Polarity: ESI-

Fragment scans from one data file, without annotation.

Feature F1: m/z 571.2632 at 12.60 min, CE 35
562.2565 [100%]  562.7580 [45%]  540.2436 [36%]  549.2487 [26%]  540.7449 [21%]  241.1189 [15%]  549.7503 [14%]  563.2581 [12%]  502.8579 [7%]  339.1187 [6%]  541.2467 [6%]  259.1295 [5%]  550.2512 [4%]  321.1080 [4%]  525.8370 [2%]  547.2505 [2%]  547.7528 [2%]  434.8698 [2%]  556.2572 [2%]

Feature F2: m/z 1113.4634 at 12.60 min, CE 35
1021.4044 [100%]  1022.4071 [35%]  1095.4534 [33%]  1096.4590 [11%]  1003.3962 [5%]  592.2156 [4%]  1004.3883 [3%]  1053.4338 [2%]  924.3852 [2%]

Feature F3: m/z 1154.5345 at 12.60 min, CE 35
1137.5070 [100%]  1136.5204 [85%]  827.4257 [72%]  1039.5048 [35%]  925.4253 [33%]  1119.4946 [28%]  1138.5087 [15%]  723.3683 [12%]  828.4298 [12%]  741.3774 [10%]  907.4138 [10%]  1110.5023 [10%]  595.2840 [8%]  626.3524 [8%]  1093.5063 [8%]  1040.5089 [8%]  1021.4858 [5%]  926.4288 [5%]  394.2093 [4%]  1106.5098 [4%]  908.4100 [4%]  698.2754 [4%]

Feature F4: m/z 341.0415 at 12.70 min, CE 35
283.0822 [100%]  284.0856 [9%]  323.8552 [3%]  113.0246 [3%]  312.9139 [3%]  272.9284 [2%]  175.0247 [2%]  164.1161 [2%]  229.0393 [2%]  163.1128 [2%]  273.9783 [2%]  273.0068 [2%]  294.9029 [1%]  272.9541 [1%]  295.9547 [1%]  313.0014 [1%]

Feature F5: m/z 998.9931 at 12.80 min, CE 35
981.4812 [100%]  980.9806 [99%]  974.9808 [53%]  975.4817 [53%]  981.9814 [43%]  983.9862 [23%]  975.9827 [22%]  984.4875 [21%]  966.4765 [20%]  965.9754 [16%]  989.9857 [11%]  972.4751 [10%]  968.9747 [8%]  827.4174 [8%]  757.3417 [8%]  739.3308 [7%]  966.9768 [7%]  969.4772 [6%]  827.9190 [6%]  971.9762 [5%]  972.9735 [5%]  984.9879 [5%]

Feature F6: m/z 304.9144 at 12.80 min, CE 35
174.9561 [100%]  146.9613 [6%]  276.9190 [5%]  175.9595 [2%]

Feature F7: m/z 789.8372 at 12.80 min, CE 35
780.8296 [100%]  771.8246 [48%]  781.3310 [42%]  772.3258 [37%]  723.3174 [35%]  732.3228 [30%]  723.8183 [21%]  732.8242 [18%]  748.8304 [17%]  772.8261 [16%]  749.3315 [15%]  757.8349 [13%]  485.2354 [9%]  758.3377 [9%]  724.3176 [9%]  722.8253 [8%]  658.7956 [8%]  731.8289 [8%]  781.8320 [7%]  698.7909 [6%]  659.2961 [5%]  749.8331 [5%]

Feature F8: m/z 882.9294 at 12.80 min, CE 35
867.9221 [100%]  868.4232 [86%]  748.8508 [73%]  749.3519 [56%]  868.9238 [35%]  828.9334 [33%]  850.9279 [30%]  851.4296 [27%]  829.4351 [26%]  813.9280 [24%]  858.9169 [22%]  749.8524 [21%]  733.8456 [20%]  859.4184 [19%]  814.4297 [19%]  864.9173 [17%]  665.3630 [16%]  275.0707 [15%]  734.3467 [15%]  739.8445 [14%]  865.4182 [14%]  851.9305 [13%]

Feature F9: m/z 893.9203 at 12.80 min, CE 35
878.9127 [100%]  879.4137 [82%]  879.9139 [29%]  759.8415 [20%]  744.8364 [16%]  760.3427 [13%]  869.9078 [12%]  745.3371 [12%]  861.9190 [11%]  870.4090 [11%]  862.4206 [9%]  846.9128 [8%]  825.4203 [7%]  824.9185 [7%]  839.9230 [6%]  884.9121 [6%]  847.4153 [6%]  619.3203 [5%]  840.4253 [5%]  745.8386 [4%]  760.8437 [4%]  870.9100 [4%]

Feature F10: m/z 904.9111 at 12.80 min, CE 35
889.9034 [100%]  890.4047 [72%]  890.9053 [20%]  755.8267 [14%]  894.9052 [11%]  756.3281 [9%]  895.4067 [9%]  880.8976 [8%]  881.3992 [6%]  857.9036 [5%]  858.4056 [5%]  888.8982 [4%]  872.9094 [4%]  770.8317 [4%]  889.3970 [4%]  619.3200 [3%]  835.9092 [3%]  895.9069 [3%]  873.4129 [2%]  756.8289 [2%]  426.0947 [2%]  771.3351 [2%]

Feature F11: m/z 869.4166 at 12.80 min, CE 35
845.4038 [100%]  845.9060 [87%]  851.4037 [87%]  851.9045 [71%]  860.4093 [69%]  854.4092 [66%]  854.9103 [47%]  846.4056 [38%]  852.4053 [34%]  836.3977 [28%]  836.8997 [25%]  855.4108 [18%]  837.4008 [16%]  839.4004 [9%]  824.8941 [8%]  739.3308 [8%]  842.4010 [6%]  815.8869 [6%]  757.3422 [6%]  860.9129 [6%]  834.4345 [5%]  324.1315 [5%]

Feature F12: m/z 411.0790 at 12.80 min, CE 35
365.0725 [100%]  297.0855 [20%]  366.0762 [13%]  343.0908 [5%]  337.0784 [4%]  298.0882 [3%]  342.8901 [2%]  152.9953 [2%]  342.8247 [2%]  384.1959 [2%]

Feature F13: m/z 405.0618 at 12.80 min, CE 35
359.0557 [100%]  360.0590 [13%]  337.0130 [3%]  336.0394 [2%]  337.0426 [1%]  379.1044 [1%]  337.0987 [1%]

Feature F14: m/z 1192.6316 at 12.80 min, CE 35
1162.6204 [100%]  1163.6232 [44%]  1132.6110 [4%]  1133.6151 [3%]  1174.6262 [3%]  1175.6208 [1%]

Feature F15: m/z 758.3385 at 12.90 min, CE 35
749.3313 [100%]  749.8324 [70%]  750.3337 [18%]  578.2943 [15%]  615.2551 [5%]  579.2970 [4%]  606.2498 [4%]  615.7564 [3%]  606.7512 [3%]  672.2945 [2%]  310.1417 [2%]  740.3284 [1%]  681.3003 [1%]  607.2520 [1%]  560.2838 [1%]

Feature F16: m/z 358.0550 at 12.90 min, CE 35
154.9960 [100%]  160.0402 [36%]  202.0507 [29%]  215.0170 [24%]  231.9674 [19%]  135.0061 [12%]  254.0432 [12%]  153.0167 [11%]  290.8729 [10%]  289.8876 [9%]  116.0504 [9%]  206.0818 [8%]  133.0140 [8%]  158.0608 [8%]  298.0333 [7%]  242.0433 [7%]  113.0242 [7%]  182.0219 [7%]  224.0327 [7%]  290.9721 [6%]  312.8952 [5%]  197.0065 [5%]

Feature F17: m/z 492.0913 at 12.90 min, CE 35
412.1333 [100%]  413.1364 [20%]  434.0849 [2%]  403.8667 [2%]  460.1180 [2%]  424.8427 [1%]  424.8161 [1%]

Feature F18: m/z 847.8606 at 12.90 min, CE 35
757.8285 [100%]  766.8337 [85%]  758.3297 [75%]  793.8391 [74%]  794.3402 [61%]  767.3354 [59%]  802.8448 [54%]  803.3456 [38%]  829.8491 [38%]  830.3509 [29%]  758.8308 [28%]  794.8419 [25%]  784.8339 [25%]  748.8234 [25%]  749.3253 [24%]  785.3351 [24%]  767.8363 [21%]  803.8458 [12%]  785.8368 [10%]  749.8262 [10%]  673.8019 [9%]  808.8462 [8%]

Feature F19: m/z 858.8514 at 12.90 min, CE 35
813.8353 [100%]  777.8251 [98%]  804.8305 [83%]  805.3311 [71%]  814.3367 [69%]  778.3254 [59%]  768.8183 [57%]  769.3212 [45%]  814.8380 [32%]  778.8269 [26%]  805.8330 [25%]  795.8253 [20%]  769.8236 [16%]  796.3279 [13%]  840.8394 [12%]  759.8162 [11%]  841.3433 [10%]  819.8373 [9%]  760.3175 [8%]  724.7885 [7%]  820.3365 [3%]  810.8277 [3%]

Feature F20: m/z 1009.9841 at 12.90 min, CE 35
986.4727 [100%]  985.9718 [85%]  992.4722 [63%]  991.9718 [57%]  995.4783 [55%]  994.9772 [51%]  986.9729 [43%]  992.9710 [37%]  977.4651 [26%]  995.9791 [24%]  1000.9770 [23%]  976.9653 [19%]  987.4733 [17%]  977.9681 [15%]  838.4094 [11%]  838.9102 [10%]  980.4670 [8%]  965.4607 [7%]  996.4790 [7%]  823.4017 [7%]  978.4669 [7%]  823.9043 [6%]

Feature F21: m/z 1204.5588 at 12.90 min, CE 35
1186.5479 [100%]  1187.5496 [37%]  1168.5374 [32%]  1169.5371 [18%]  983.4564 [13%]  1030.4470 [7%]  984.4595 [6%]  1031.4492 [3%]  1144.5243 [2%]

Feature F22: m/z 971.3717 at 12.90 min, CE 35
953.3605 [100%]  750.2700 [37%]  954.3644 [24%]  935.3492 [23%]  751.2735 [10%]  936.3544 [8%]  766.8330 [7%]  670.2820 [6%]  321.0811 [3%]  757.8272 [1%]

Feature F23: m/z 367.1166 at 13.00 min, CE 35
231.1238 [100%]  323.0900 [69%]  152.9959 [52%]  187.0976 [39%]  122.9854 [37%]  125.0973 [25%]  294.8769 [13%]  232.1271 [8%]  140.9958 [7%]  324.0933 [7%]  231.9674 [3%]  298.8865 [3%]  188.1010 [2%]  299.9194 [2%]  311.0899 [2%]  312.8796 [1%]

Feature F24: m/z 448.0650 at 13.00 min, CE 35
368.1071 [100%]  404.0740 [95%]  324.1174 [59%]  369.1103 [17%]  405.0772 [15%]  396.1788 [13%]  325.1204 [10%]  390.0587 [8%]  404.8745 [7%]  397.1822 [5%]  380.8803 [3%]  349.0315 [3%]  380.9762 [3%]  392.8752 [3%]  379.9215 [3%]  312.8565 [3%]  380.0653 [2%]  311.9338 [2%]  358.0542 [2%]  416.0922 [2%]  391.0618 [1%]  310.9311 [1%]

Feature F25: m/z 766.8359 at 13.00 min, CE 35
748.8240 [100%]  749.3247 [72%]  757.8288 [46%]  749.8250 [30%]  758.3302 [26%]  739.8178 [9%]  740.3193 [8%]  673.8020 [7%]  713.7976 [6%]  679.7775 [5%]  705.2927 [5%]  704.7919 [5%]  714.2988 [5%]  758.8307 [4%]  674.3034 [4%]  680.2805 [4%]  740.8210 [4%]  664.7967 [4%]  742.8241 [2%]  696.2880 [2%]  695.7878 [2%]  688.7834 [2%]

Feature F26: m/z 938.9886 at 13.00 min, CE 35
920.9751 [100%]  921.4766 [93%]  929.9803 [54%]  908.4690 [50%]  824.4384 [50%]  907.9672 [49%]  824.9401 [46%]  873.4384 [41%]  873.9399 [33%]  921.9775 [33%]  930.4805 [21%]  815.9343 [21%]  908.9706 [20%]  815.4327 [19%]  898.9629 [16%]  825.4417 [16%]  899.4622 [14%]  915.4776 [13%]  864.4322 [12%]  802.9272 [12%]  914.9742 [11%]  802.4250 [11%]

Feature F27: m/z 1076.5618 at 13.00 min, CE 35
1046.5482 [100%]  1028.5376 [25%]  1058.5491 [23%]  1047.5511 [23%]  658.3536 [14%]  1029.5414 [6%]  636.3719 [6%]  1059.5503 [4%]  666.3815 [4%]  947.5180 [2%]  659.3567 [2%]  779.3912 [1%]

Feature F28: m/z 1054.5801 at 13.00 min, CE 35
1036.5664 [100%]  1037.5688 [25%]  1024.5667 [22%]  1006.5563 [19%]  666.3825 [17%]  636.3719 [11%]  1007.5592 [6%]  1025.5691 [5%]  1018.5565 [4%]  925.5347 [3%]  667.3854 [3%]  795.4241 [3%]  637.3748 [2%]  684.3929 [2%]  1019.5583 [2%]  648.3723 [1%]

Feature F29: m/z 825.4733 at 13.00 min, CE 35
527.3197 [100%]  697.4246 [76%]  637.3559 [46%]  467.2512 [40%]  807.4611 [38%]  339.2042 [20%]  698.4272 [18%]  357.2149 [17%]  528.3234 [16%]  808.4638 [10%]  638.3585 [10%]  509.3092 [8%]  297.1462 [7%]  468.2542 [6%]  679.4149 [4%]  358.2177 [2%]  485.2623 [2%]  340.2076 [2%]  510.3099 [1%]

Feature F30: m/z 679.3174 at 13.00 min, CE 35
670.3099 [100%]  670.8114 [44%]  661.7978 [31%]  662.2986 [25%]  655.3048 [16%]  655.8054 [9%]  671.3129 [8%]  661.3040 [7%]  646.7939 [6%]  662.7988 [6%]  641.2905 [6%]  647.2941 [4%]  664.3103 [2%]  656.3074 [1%]

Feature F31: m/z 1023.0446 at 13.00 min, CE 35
828.9437 [100%]  829.4451 [80%]  1005.5299 [52%]  739.3984 [44%]  1005.0313 [44%]  1014.0361 [36%]  1006.0284 [28%]  829.9466 [25%]  1014.5384 [17%]  740.4014 [13%]  1002.5319 [11%]  893.4724 [11%]  1002.0317 [10%]  993.5299 [10%]  993.0268 [9%]  820.4298 [9%]  892.9725 [8%]  369.2135 [7%]  1006.5280 [6%]  948.9897 [6%]  957.4943 [5%]  369.1772 [5%]

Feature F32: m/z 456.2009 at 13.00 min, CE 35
396.1789 [100%]  397.1823 [14%]  410.1945 [7%]  320.8862 [1%]

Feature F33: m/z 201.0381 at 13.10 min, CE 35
89.0244 [100%]  183.1021 [3%]  172.8857 [2%]  90.0276 [2%]  139.1124 [2%]  156.9594 [1%]  110.9697 [1%]

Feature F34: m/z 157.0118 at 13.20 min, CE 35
89.0242 [100%]  129.0040 [1%]  90.0274 [1%]

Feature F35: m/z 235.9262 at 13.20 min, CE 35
145.9306 [100%]  101.9409 [37%]  166.9240 [2%]  146.9316 [1%]

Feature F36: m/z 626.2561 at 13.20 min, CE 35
582.2648 [100%]  583.2679 [20%]  608.2439 [5%]  540.2430 [2%]  584.2330 [2%]  565.2377 [1%]

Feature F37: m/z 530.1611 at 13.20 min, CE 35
482.1927 [100%]  512.1490 [37%]  483.1959 [21%]  470.1385 [15%]  513.1522 [7%]  454.1438 [5%]  468.1593 [4%]  354.1283 [4%]  471.1418 [3%]  464.1820 [2%]  394.8893 [2%]  336.1173 [2%]  424.1336 [1%]  462.9757 [1%]

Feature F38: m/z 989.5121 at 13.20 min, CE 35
958.4917 [100%]  958.9927 [97%]  874.9625 [86%]  875.4636 [79%]  971.4987 [76%]  972.0004 [64%]  949.4866 [62%]  949.9876 [60%]  923.9626 [58%]  924.4635 [54%]  959.4939 [39%]  875.9640 [29%]  972.5008 [27%]  950.4892 [27%]  852.9494 [25%]  853.4511 [24%]  924.9656 [24%]  865.9572 [23%]  866.4585 [22%]  844.4456 [20%]  965.4986 [20%]  980.5043 [19%]

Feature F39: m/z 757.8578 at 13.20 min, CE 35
748.8505 [100%]  749.3516 [52%]  742.8506 [46%]  739.8456 [38%]  733.8455 [31%]  743.3521 [30%]  740.3468 [29%]  734.3468 [23%]  725.8561 [19%]  275.0706 [19%]  703.8617 [17%]  749.8525 [12%]  704.3632 [12%]  726.3581 [11%]  743.8527 [11%]  740.8474 [10%]  716.8515 [9%]  734.8475 [8%]  717.3530 [8%]  694.8567 [7%]  688.8562 [6%]  723.4031 [6%]

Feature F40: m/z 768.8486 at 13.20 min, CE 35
753.8412 [100%]  754.3424 [68%]  759.8413 [55%]  744.8361 [46%]  745.3375 [33%]  754.8424 [26%]  760.3427 [24%]  745.8377 [15%]  736.8462 [11%]  714.8524 [7%]  750.8358 [7%]  737.3497 [6%]  721.8415 [6%]  760.8429 [5%]  275.0705 [4%]  715.3558 [4%]  426.0944 [4%]  727.8406 [4%]  722.3442 [3%]  369.1776 [3%]  728.3427 [3%]  700.3476 [3%]

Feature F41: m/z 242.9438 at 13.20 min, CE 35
174.9560 [100%]  175.9593 [3%]  148.9568 [2%]

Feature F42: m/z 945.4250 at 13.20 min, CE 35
799.8749 [100%]  800.3763 [65%]  784.8698 [23%]  785.3713 [20%]  800.8782 [16%]  785.8726 [5%]  923.4258 [5%]  290.0879 [4%]  936.4183 [3%]  923.9303 [3%]  921.4134 [3%]  921.9095 [2%]  930.4162 [2%]  936.9205 [2%]  608.3037 [2%]  790.8707 [2%]  593.2994 [2%]  608.8056 [2%]  593.8002 [1%]  673.2305 [1%]  922.4158 [1%]

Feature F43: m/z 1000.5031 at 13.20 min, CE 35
969.9835 [100%]  969.4820 [93%]  978.4873 [66%]  978.9887 [61%]  970.4846 [44%]  934.9538 [40%]  935.4543 [31%]  979.4886 [25%]  960.9782 [24%]  960.4769 [22%]  982.4899 [22%]  982.9911 [21%]  885.9530 [20%]  886.4550 [19%]  863.9397 [17%]  913.4427 [17%]  864.4405 [17%]  976.9918 [15%]  938.9651 [15%]  976.4899 [14%]  947.9707 [14%]  991.4958 [13%]

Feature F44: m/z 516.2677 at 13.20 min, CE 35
498.2565 [100%]  481.2299 [45%]  499.2602 [14%]  482.2336 [11%]  451.2196 [3%]

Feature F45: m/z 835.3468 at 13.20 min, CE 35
817.3358 [100%]  818.3385 [27%]  799.3250 [24%]  614.2454 [10%]  800.3276 [7%]  615.2490 [3%]  534.2566 [3%]  613.2619 [2%]  631.2720 [2%]  742.3028 [2%]

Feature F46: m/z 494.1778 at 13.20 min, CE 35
434.1557 [100%]  426.1895 [83%]  435.1589 [14%]  427.1926 [12%]  389.0982 [5%]  435.1057 [3%]  367.1160 [2%]

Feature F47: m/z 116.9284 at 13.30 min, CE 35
71.0500 [100%]  74.0245 [20%]  73.0290 [10%]  87.0446 [8%]  98.0242 [5%]  59.0134 [3%]  72.9741 [2%]  88.0398 [2%]  99.0081 [2%]

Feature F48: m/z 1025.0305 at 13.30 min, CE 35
994.5116 [100%]  994.0110 [95%]  995.0125 [45%]  985.5069 [31%]  1003.5165 [30%]  959.9826 [29%]  959.4817 [28%]  1003.0151 [28%]  985.0055 [28%]  910.4817 [23%]  888.4687 [21%]  910.9830 [20%]  888.9696 [18%]  921.4772 [17%]  920.9759 [17%]  937.4704 [15%]  937.9716 [15%]  1007.5189 [15%]  986.0080 [14%]  1007.0177 [14%]  1004.0181 [13%]  972.4991 [13%]

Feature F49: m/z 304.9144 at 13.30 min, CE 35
174.9559 [100%]  146.9610 [7%]  276.9189 [5%]  175.9593 [2%]  259.0143 [1%]

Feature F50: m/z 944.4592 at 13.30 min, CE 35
926.4460 [100%]  882.4199 [44%]  927.4489 [18%]  883.4230 [11%]  900.4303 [5%]  908.4353 [4%]  796.3359 [3%]  752.3093 [2%]  716.3451 [2%]  799.8757 [1%]  909.4381 [1%]

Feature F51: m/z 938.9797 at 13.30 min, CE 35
923.9716 [100%]  924.4731 [79%]  740.8533 [39%]  741.3542 [23%]  924.9742 [22%]  914.9660 [15%]  915.4681 [13%]  735.4094 [12%]  725.8470 [11%]  729.4096 [9%]  747.4144 [9%]  726.3483 [8%]  920.9672 [7%]  929.9696 [7%]  735.9107 [7%]  921.4686 [7%]  744.4158 [6%]  715.9048 [6%]  729.9096 [6%]  731.8483 [5%]  744.9147 [4%]  915.9687 [4%]

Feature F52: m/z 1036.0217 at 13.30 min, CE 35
1005.5021 [100%]  1005.0011 [99%]  1014.5070 [98%]  1014.0060 [92%]  1006.0030 [46%]  1015.0078 [45%]  983.4896 [44%]  982.9883 [39%]  992.4946 [29%]  991.9930 [29%]  948.4597 [26%]  948.9610 [24%]  970.9739 [24%]  983.9902 [21%]  970.4724 [21%]  996.4975 [20%]  899.4593 [19%]  899.9604 [18%]  995.9959 [18%]  941.4732 [14%]  940.9723 [14%]  990.4972 [13%]

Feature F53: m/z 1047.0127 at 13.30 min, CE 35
1024.9965 [100%]  1025.4976 [96%]  1003.4846 [45%]  1025.9983 [39%]  1002.9837 [37%]  1015.9918 [32%]  1016.4926 [31%]  1003.9855 [21%]  994.4798 [20%]  993.9785 [17%]  1016.9937 [14%]  1010.4924 [13%]  1009.9915 [13%]  994.9808 [12%]  959.4499 [9%]  959.9519 [9%]  930.4509 [9%]  929.9493 [9%]  1032.0044 [8%]  1032.5052 [8%]  1010.9935 [7%]  988.4791 [7%]

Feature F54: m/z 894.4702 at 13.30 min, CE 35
605.3044 [100%]  876.4571 [66%]  763.3736 [23%]  864.4573 [15%]  606.3077 [12%]  877.4596 [10%]  494.2727 [8%]  492.2199 [7%]  676.3416 [4%]  586.3210 [4%]  623.3146 [4%]  832.4672 [4%]  694.3527 [3%]  644.3253 [3%]  764.3776 [3%]  719.3813 [3%]  354.1786 [3%]  430.2203 [2%]  846.4483 [2%]  652.3427 [2%]  858.4463 [2%]  297.1565 [2%]

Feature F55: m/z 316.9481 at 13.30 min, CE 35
248.9605 [100%]  112.9860 [60%]  248.8997 [18%]  180.9731 [17%]  262.9172 [15%]  288.9333 [9%]  221.8426 [8%]  272.9385 [7%]  273.8922 [5%]  180.9004 [5%]  273.9114 [4%]  227.9744 [4%]  229.9893 [4%]  249.9659 [3%]  271.9130 [3%]  180.9214 [2%]  272.9226 [2%]  260.9035 [2%]  270.8659 [2%]  245.9852 [2%]  209.9640 [2%]  294.8886 [2%]

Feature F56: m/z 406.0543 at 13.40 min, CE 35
326.0966 [100%]  327.0997 [15%]  374.0813 [3%]  389.0502 [1%]

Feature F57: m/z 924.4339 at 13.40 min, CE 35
894.4225 [100%]  895.4256 [36%]  641.2691 [2%]

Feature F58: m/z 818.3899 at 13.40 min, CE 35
803.3822 [100%]  803.8835 [67%]  740.8530 [53%]  741.3542 [37%]  809.3820 [30%]  804.3843 [26%]  794.3764 [16%]  800.3768 [14%]  741.8552 [14%]  725.8484 [13%]  259.0756 [13%]  794.8789 [13%]  800.8795 [12%]  809.8840 [11%]  608.8199 [11%]  726.3497 [10%]  731.8482 [8%]  609.3218 [6%]  595.3140 [6%]  795.3794 [5%]  732.3487 [5%]  623.8257 [5%]

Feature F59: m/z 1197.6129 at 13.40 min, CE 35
1068.5676 [100%]  1167.5996 [55%]  1038.5573 [24%]  1179.5997 [23%]  1069.5702 [22%]  1153.5842 [20%]  976.5209 [20%]  1050.5574 [13%]  1168.6025 [13%]  1020.5466 [11%]  1024.5416 [8%]  922.4615 [7%]  1039.5598 [6%]  1180.5986 [6%]  1123.5753 [5%]  848.4623 [5%]  1154.5875 [4%]  977.5239 [4%]  752.4051 [4%]  1051.5577 [4%]  793.4204 [4%]  1006.5299 [3%]

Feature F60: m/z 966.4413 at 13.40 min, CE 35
948.4277 [100%]  904.4019 [95%]  922.4120 [37%]  774.2918 [32%]  905.4035 [22%]  949.4311 [18%]  818.3174 [16%]  592.2589 [11%]  923.4157 [8%]  951.4313 [5%]  706.3020 [5%]  950.9283 [4%]  930.4172 [4%]  392.1429 [3%]  533.2333 [3%]  775.2929 [3%]  950.4278 [1%]  819.3215 [1%]  951.9275 [1%]
